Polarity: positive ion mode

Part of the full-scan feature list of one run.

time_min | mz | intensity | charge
10.50 | 369.353 | 2.1e4 | -
10.50 | 141.000 | 1.1e4 | -
10.50 | 370.355 | 8.7e3 | -
10.50 | 316.931 | 7.0e3 | -
10.50 | 167.993 | 6.9e3 | -
10.50 | 338.340 | 6.4e3 | -
10.50 | 318.927 | 3.4e3 | -
10.51 | 138.103 | 1.4e4 | -
10.51 | 150.102 | 1.1e4 | -
10.51 | 274.273 | 5.1e3 | -
10.51 | 810.591 | 3.6e3 | -
10.51 | 133.075 | 2.9e3 | -
10.51 | 109.075 | 8.4e3 | -
10.51 | 809.581 | 2.9e3 | -
10.52 | 126.067 | 3.2e3 | -
10.53 | 97.076 | 1.4e4 | -
10.53 | 139.097 | 4.0e3 | -
10.56 | 185.114 | 1.2e4 | 1
10.56 | 444.329 | 3.3e3 | 1
10.57 | 229.142 | 1.4e4 | -
10.57 | 425.216 | 5.5e3 | 1
10.57 | 337.103 | 3.8e3 | -
10.57 | 488.356 | 5.6e3 | 1
10.58 | 145.265 | 1.7e4 | -
10.58 | 121.966 | 1.5e4 | -
10.58 | 149.931 | 1.3e4 | -
10.58 | 447.901 | 8.5e3 | -
10.58 | 326.876 | 7.3e3 | -
10.58 | 123.965 | 7.1e3 | -
10.58 | 177.114 | 4.9e3 | -
10.58 | 62.931 | 4.6e3 | -
10.58 | 515.888 | 3.8e3 | -
10.58 | 377.177 | 3.1e3 | -
10.58 | 318.926 | 3.0e3 | -
10.58 | 148.087 | 1.7e4 | -
10.58 | 713.441 | 1.2e4 | -
10.58 | 463.216 | 1.1e4 | -
10.58 | 189.113 | 1.1e4 | -
10.58 | 218.148 | 8.8e3 | -
10.58 | 162.103 | 6.7e3 | -
10.58 | 204.124 | 6.4e3 | -
10.58 | 191.127 | 5.9e3 | -
10.58 | 100.112 | 5.1e3 | -
10.58 | 175.098 | 4.1e3 | -
10.58 | 176.117 | 4.1e3 | -
10.58 | 605.435 | 3.9e3 | -
10.58 | 333.152 | 3.8e3 | 1
10.58 | 295.166 | 3.5e3 | -
10.58 | 583.878 | 3.4e3 | -
10.58 | 517.380 | 3.2e3 | -
10.59 | 576.409 | 1.3e4 | -
10.59 | 532.382 | 1.2e4 | -
10.59 | 620.434 | 1.1e4 | -
10.59 | 664.462 | 7.3e3 | -
10.59 | 206.139 | 6.7e3 | -
10.59 | 207.124 | 6.1e3 | -
10.59 | 190.109 | 5.1e3 | -
10.59 | 213.113 | 5.1e3 | -
10.59 | 232.154 | 4.1e3 | -
10.59 | 524.270 | 7.5e3 | -
10.60 | 825.531 | 8.8e3 | -
10.60 | 866.512 | 5.6e3 | -
10.60 | 828.534 | 1.8e4 | 1
10.60 | 385.900 | 1.8e4 | -
10.60 | 870.536 | 1.6e4 | -
10.60 | 804.056 | 1.5e4 | -
10.60 | 257.939 | 1.5e4 | -
10.60 | 328.900 | 1.4e4 | -
10.60 | 218.911 | 1.3e4 | -
10.60 | 216.953 | 1.2e4 | -
10.60 | 461.805 | 1.2e4 | -
10.60 | 199.952 | 1.1e4 | -
10.60 | 723.484 | 1.1e4 | -
10.60 | 763.050 | 1.1e4 | -
10.60 | 372.754 | 1.1e4 | -
10.60 | 346.256 | 1.1e4 | -
10.60 | 437.787 | 1.0e4 | -
10.60 | 802.516 | 8.1e3 | -
10.60 | 857.570 | 7.3e3 | -
10.60 | 345.210 | 6.9e3 | -
10.60 | 159.947 | 6.4e3 | -
10.60 | 810.885 | 6.2e3 | -
10.60 | 783.068 | 6.1e3 | -
10.60 | 800.518 | 6.1e3 | -
10.61 | 381.744 | 2.1e4 | 2
10.61 | 702.537 | 2.1e4 | -
10.61 | 476.307 | 2.0e4 | -
10.61 | 405.788 | 1.9e4 | 2
10.61 | 575.504 | 1.8e4 | -
10.61 | 771.613 | 1.8e4 | -
10.61 | 391.276 | 1.7e4 | -
10.61 | 404.787 | 1.6e4 | 2
10.61 | 143.981 | 1.6e4 | -
10.61 | 450.734 | 1.4e4 | -
10.61 | 797.622 | 1.3e4 | -
10.61 | 594.484 | 1.3e4 | -
10.61 | 378.757 | 1.3e4 | -
10.61 | 731.599 | 1.2e4 | -
10.61 | 394.753 | 1.2e4 | 2
10.61 | 763.605 | 1.1e4 | -
10.61 | 223.990 | 1.1e4 | -
10.61 | 361.273 | 1.1e4 | -
10.61 | 360.219 | 1.1e4 | -
10.61 | 234.883 | 1.1e4 | -
10.61 | 336.220 | 1.0e4 | -
10.61 | 735.585 | 9.7e3 | -
10.61 | 417.292 | 9.3e3 | -
10.61 | 776.551 | 9.2e3 | -
10.61 | 370.750 | 9.0e3 | -
10.61 | 385.280 | 8.5e3 | -
10.61 | 424.267 | 8.3e3 | -
10.61 | 473.722 | 8.3e3 | -
10.61 | 489.752 | 8.1e3 | -
10.61 | 544.338 | 7.9e3 | -
10.61 | 293.181 | 7.3e3 | -
10.61 | 577.515 | 1.9e4 | 1
10.61 | 476.744 | 1.4e4 | -
10.61 | 601.520 | 1.4e4 | -
10.61 | 331.842 | 1.3e4 | -
10.61 | 384.783 | 1.0e4 | -
10.61 | 343.789 | 9.4e3 | -
10.61 | 490.811 | 9.4e3 | -
10.61 | 471.721 | 9.0e3 | -
10.61 | 625.520 | 8.6e3 | -
10.61 | 629.547 | 7.7e3 | -
10.61 | 485.733 | 7.1e3 | -
10.61 | 360.849 | 6.6e3 | -
10.61 | 327.202 | 6.3e3 | -
10.61 | 926.499 | 5.6e3 | 1
10.61 | 316.911 | 4.7e3 | -
10.61 | 102.955 | 4.6e3 | -
10.61 | 370.252 | 4.1e3 | -
10.62 | 299.888 | 1.3e4 | -
10.62 | 463.258 | 1.2e4 | -
10.62 | 347.816 | 1.1e4 | -
10.62 | 335.164 | 1.1e4 | -
10.62 | 167.987 | 1.1e4 | -
10.62 | 173.929 | 6.8e3 | -
10.62 | 599.500 | 6.8e3 | -
10.62 | 480.722 | 4.4e3 | -
10.62 | 303.884 | 1.0e4 | -
10.62 | 369.348 | 8.7e3 | -
10.62 | 284.924 | 5.0e3 | -
10.62 | 177.955 | 4.4e3 | -
10.62 | 467.715 | 4.3e3 | -
10.62 | 432.277 | 3.1e3 | -
10.63 | 124.957 | 1.9e4 | -
10.63 | 126.970 | 1.4e4 | -
10.63 | 91.505 | 1.2e4 | -
10.63 | 182.961 | 1.2e4 | -
10.63 | 99.513 | 1.0e4 | -
10.63 | 279.092 | 7.4e3 | -
10.63 | 108.961 | 7.0e3 | -
10.63 | 189.112 | 5.1e3 | -
10.63 | 69.995 | 4.6e3 | -
10.63 | 167.551 | 4.3e3 | -
10.63 | 213.888 | 4.3e3 | -
10.63 | 135.991 | 4.0e3 | -
10.63 | 94.966 | 3.0e3 | -
10.63 | 115.963 | 1.9e4 | -
10.63 | 186.956 | 1.1e4 | -
10.63 | 197.916 | 1.1e4 | -
10.63 | 238.943 | 1.1e4 | -
10.63 | 156.985 | 8.2e3 | -
10.63 | 231.141 | 7.3e3 | -
10.63 | 296.860 | 4.9e3 | -
10.63 | 204.889 | 4.5e3 | -
10.63 | 100.511 | 4.3e3 | -
10.63 | 279.862 | 3.7e3 | -
10.63 | 190.106 | 3.4e3 | -
10.63 | 91.008 | 3.1e3 | -
10.64 | 118.066 | 1.4e4 | -
10.64 | 133.928 | 1.3e4 | -
10.64 | 125.082 | 1.3e4 | -
10.64 | 163.097 | 1.1e4 | -
10.64 | 165.113 | 9.7e3 | -
10.64 | 127.969 | 7.1e3 | -
10.64 | 201.975 | 6.3e3 | -
10.64 | 101.951 | 6.3e3 | -
10.64 | 254.915 | 6.2e3 | -
10.64 | 209.937 | 5.4e3 | -
10.64 | 293.856 | 4.1e3 | -
10.64 | 294.866 | 3.7e3 | -
10.64 | 290.940 | 3.0e3 | -
10.64 | 184.002 | 2.1e4 | -
10.64 | 278.891 | 1.4e4 | -
10.64 | 272.936 | 9.3e3 | -
10.64 | 98.513 | 8.1e3 | -
10.64 | 149.956 | 8.0e3 | -
10.64 | 149.082 | 7.8e3 | -
10.64 | 243.922 | 6.7e3 | -
10.64 | 262.915 | 5.1e3 | -
10.64 | 259.892 | 4.8e3 | -
10.65 | 111.984 | 2.0e4 | -
10.65 | 68.994 | 1.3e4 | -
10.65 | 61.008 | 1.0e4 | -
10.65 | 280.887 | 5.6e3 | -
10.66 | 154.004 | 5.0e3 | -
10.66 | 136.464 | 4.5e3 | -
10.66 | 99.987 | 3.5e3 | -
10.66 | 229.939 | 3.4e3 | -
10.66 | 188.919 | 2.9e3 | -
10.66 | 261.891 | 5.3e3 | -
10.66 | 298.040 | 3.2e3 | -
10.67 | 248.900 | 8.2e3 | -
10.67 | 73.533 | 5.4e3 | -
10.67 | 127.458 | 3.4e3 | -
10.67 | 275.888 | 1.8e4 | -
10.67 | 392.815 | 1.4e4 | -
10.68 | 176.971 | 8.9e3 | -
10.68 | 189.962 | 5.9e3 | -
10.68 | 257.979 | 4.5e3 | -
10.68 | 203.917 | 3.2e3 | -
10.68 | 199.189 | 4.8e3 | -
10.68 | 176.553 | 4.1e3 | -
10.68 | 255.010 | 3.3e3 | -
10.68 | 217.955 | 3.2e3 | -
10.69 | 82.015 | 8.5e3 | -
10.69 | 257.975 | 4.5e3 | -
10.69 | 128.477 | 2.9e3 | -
10.69 | 233.968 | 2.9e3 | -
10.69 | 325.870 | 4.6e3 | -
10.70 | 236.939 | 1.1e4 | -
10.70 | 244.946 | 5.8e3 | -
10.70 | 123.040 | 1.8e4 | -
10.70 | 297.873 | 9.3e3 | -
10.70 | 278.894 | 7.7e3 | -
10.70 | 156.041 | 7.7e3 | -
10.70 | 244.949 | 6.2e3 | -
10.70 | 243.919 | 3.3e3 | -
10.71 | 237.910 | 7.2e3 | -
10.71 | 89.941 | 5.6e3 | -
10.71 | 280.887 | 3.0e3 | -
10.71 | 241.999 | 2.9e3 | -
10.71 | 248.900 | 6.4e3 | -
10.71 | 56.967 | 4.9e3 | -
10.71 | 167.549 | 4.8e3 | -
10.71 | 168.025 | 4.3e3 | -
10.71 | 315.880 | 3.6e3 | -
10.72 | 338.900 | 3.3e3 | -
10.72 | 176.555 | 4.3e3 | -
10.73 | 171.993 | 1.7e4 | -
10.73 | 241.887 | 4.2e3 | -
10.73 | 229.142 | 2.9e3 | -
10.74 | 148.977 | 7.2e3 | -
10.74 | 265.900 | 3.4e3 | -
10.75 | 160.987 | 6.5e3 | -
10.75 | 226.952 | 4.3e3 | -
10.75 | 234.943 | 2.9e3 | -
10.76 | 218.151 | 5.7e3 | -
10.77 | 261.898 | 5.5e3 | -
10.77 | 363.896 | 3.9e3 | -
10.77 | 210.936 | 3.4e3 | -
10.78 | 244.949 | 3.3e3 | -
10.78 | 257.975 | 2.9e3 | -
10.79 | 146.979 | 1.1e4 | -
10.79 | 279.913 | 3.5e3 | -
10.79 | 247.894 | 7.2e3 | -
10.79 | 199.186 | 4.7e3 | -
10.79 | 322.871 | 3.5e3 | -
10.80 | 218.974 | 1.4e4 | -
10.81 | 252.971 | 3.0e3 | -
10.81 | 278.894 | 3.4e3 | -
10.82 | 302.928 | 7.8e3 | -
10.82 | 407.828 | 2.9e3 | -
10.82 | 226.955 | 3.6e3 | -
10.83 | 215.927 | 2.8e3 | -
10.83 | 199.976 | 4.6e3 | -
10.84 | 258.887 | 1.2e4 | -
10.84 | 307.905 | 5.7e3 | -
10.84 | 202.997 | 4.0e3 | -
10.84 | 158.483 | 3.0e3 | -
10.85 | 115.978 | 5.8e3 | -
10.87 | 318.898 | 9.6e3 | -
10.87 | 279.096 | 6.9e3 | -
10.87 | 288.920 | 3.4e3 | -
10.88 | 259.895 | 8.6e3 | -
10.88 | 155.990 | 5.9e3 | -
10.88 | 279.913 | 3.6e3 | -
10.88 | 111.975 | 1.4e4 | -
10.88 | 276.895 | 1.1e4 | -
10.88 | 252.971 | 3.7e3 | -
10.89 | 252.968 | 4.0e3 | -
10.90 | 114.074 | 1.7e4 | -
10.90 | 145.957 | 5.8e3 | -
10.90 | 72.938 | 4.4e3 | -
10.90 | 175.535 | 3.7e3 | -
10.90 | 218.151 | 5.9e3 | -
10.90 | 247.894 | 4.9e3 | -
10.90 | 336.907 | 4.4e3 | -
10.91 | 259.892 | 9.2e3 | -
10.91 | 260.922 | 6.6e3 | -
10.91 | 157.465 | 3.3e3 | -
10.92 | 248.900 | 6.6e3 | -
10.92 | 136.951 | 3.1e3 | -
10.93 | 129.953 | 7.6e3 | -
10.93 | 334.871 | 6.8e3 | -
10.93 | 247.891 | 5.2e3 | -
10.93 | 193.926 | 3.7e3 | -
10.94 | 234.946 | 7.6e3 | -
10.94 | 295.881 | 4.4e3 | -
10.94 | 276.899 | 1.0e4 | -
10.94 | 261.898 | 5.6e3 | -
10.95 | 166.470 | 5.2e3 | -
10.95 | 111.970 | 1.4e4 | -
10.95 | 195.959 | 5.8e3 | -
10.96 | 259.895 | 9.5e3 | -
10.96 | 152.996 | 4.1e3 | -
10.97 | 246.861 | 4.2e3 | -
10.99 | 259.892 | 1.0e4 | -
11.00 | 248.900 | 6.0e3 | -
11.00 | 338.343 | 1.5e4 | -
11.00 | 198.938 | 1.4e4 | -
11.00 | 220.873 | 1.1e4 | -
11.00 | 350.833 | 8.6e3 | -
11.00 | 77.036 | 8.1e3 | -
11.01 | 323.879 | 5.0e3 | -
11.01 | 200.995 | 1.2e4 | -
11.01 | 260.925 | 5.7e3 | -
11.01 | 216.086 | 3.1e3 | -
11.03 | 199.977 | 3.1e3 | -
11.05 | 193.925 | 3.3e3 | -
11.05 | 193.930 | 4.1e3 | -
11.05 | 275.888 | 3.0e3 | -
11.05 | 266.878 | 2.9e3 | -
11.06 | 246.861 | 4.0e3 | -
11.07 | 142.973 | 1.3e4 | -
11.07 | 279.913 | 3.9e3 | -
11.07 | 231.904 | 3.3e3 | -
11.07 | 220.166 | 2.8e3 | -
11.08 | 259.892 | 8.1e3 | -
11.09 | 145.956 | 4.9e3 | -
11.09 | 257.975 | 3.4e3 | -
11.11 | 155.978 | 5.0e3 | -
11.11 | 305.899 | 5.4e3 | -
11.12 | 278.932 | 3.0e3 | -
11.12 | 220.169 | 3.0e3 | -
11.12 | 276.899 | 7.5e3 | -
11.12 | 355.039 | 4.5e3 | -
11.14 | 97.969 | 1.7e4 | -
11.14 | 260.922 | 4.7e3 | -
11.15 | 247.891 | 4.5e3 | -
11.15 | 295.883 | 3.4e3 | -
11.15 | 266.878 | 3.0e3 | -
11.16 | 261.895 | 4.2e3 | -
11.18 | 142.974 | 1.2e4 | -
11.19 | 218.974 | 6.4e3 | -
11.19 | 234.949 | 4.4e3 | -
11.20 | 193.926 | 3.4e3 | -
11.21 | 290.941 | 3.7e3 | -
11.21 | 231.904 | 3.6e3 | -
11.22 | 220.166 | 3.9e3 | -
11.22 | 261.898 | 4.4e3 | -
11.23 | 248.900 | 4.6e3 | -
11.24 | 290.944 | 3.8e3 | -
11.24 | 255.010 | 2.9e3 | -
11.24 | 216.086 | 3.4e3 | -
11.25 | 142.973 | 1.2e4 | -
11.25 | 218.977 | 5.8e3 | -
11.26 | 279.096 | 5.7e3 | -
11.27 | 279.092 | 6.2e3 | -
11.27 | 260.925 | 4.4e3 | -
11.27 | 279.913 | 4.4e3 | -
11.30 | 195.962 | 5.3e3 | -
11.31 | 216.086 | 3.4e3 | -
11.34 | 279.092 | 5.7e3 | -
11.35 | 247.894 | 4.1e3 | -
11.36 | 220.023 | 4.4e3 | -
11.36 | 272.933 | 3.9e3 | -
11.37 | 236.942 | 7.3e3 | -
11.38 | 176.554 | 3.2e3 | -
11.40 | 273.951 | 1.3e4 | -
11.40 | 142.973 | 1.1e4 | -
11.40 | 146.979 | 3.6e3 | -
11.43 | 101.950 | 2.9e3 | -
11.44 | 144.999 | 2.9e3 | -
11.45 | 248.897 | 3.5e3 | -
11.45 | 241.976 | 3.0e3 | -
11.46 | 272.936 | 3.6e3 | -
11.46 | 276.899 | 3.1e3 | -
11.47 | 261.895 | 3.6e3 | -
11.47 | 167.549 | 3.1e3 | -
11.47 | 255.010 | 2.9e3 | -
11.49 | 257.975 | 4.9e3 | -
11.49 | 219.899 | 4.9e3 | -
11.49 | 260.925 | 3.7e3 | -
11.50 | 77.037 | 2.1e4 | -
11.50 | 198.940 | 2.0e4 | -
11.50 | 188.919 | 1.3e4 | -
11.50 | 100.112 | 1.2e4 | -
11.50 | 220.873 | 1.1e4 | -
11.50 | 350.833 | 1.1e4 | -
11.50 | 231.907 | 9.9e3 | -
11.50 | 280.094 | 7.1e3 | -
11.50 | 368.842 | 6.1e3 | -
11.50 | 302.076 | 4.7e3 | -
11.50 | 317.050 | 3.8e3 | 1
11.50 | 129.069 | 3.2e3 | -
11.51 | 279.089 | 5.3e3 | -
11.51 | 266.878 | 3.0e3 | -
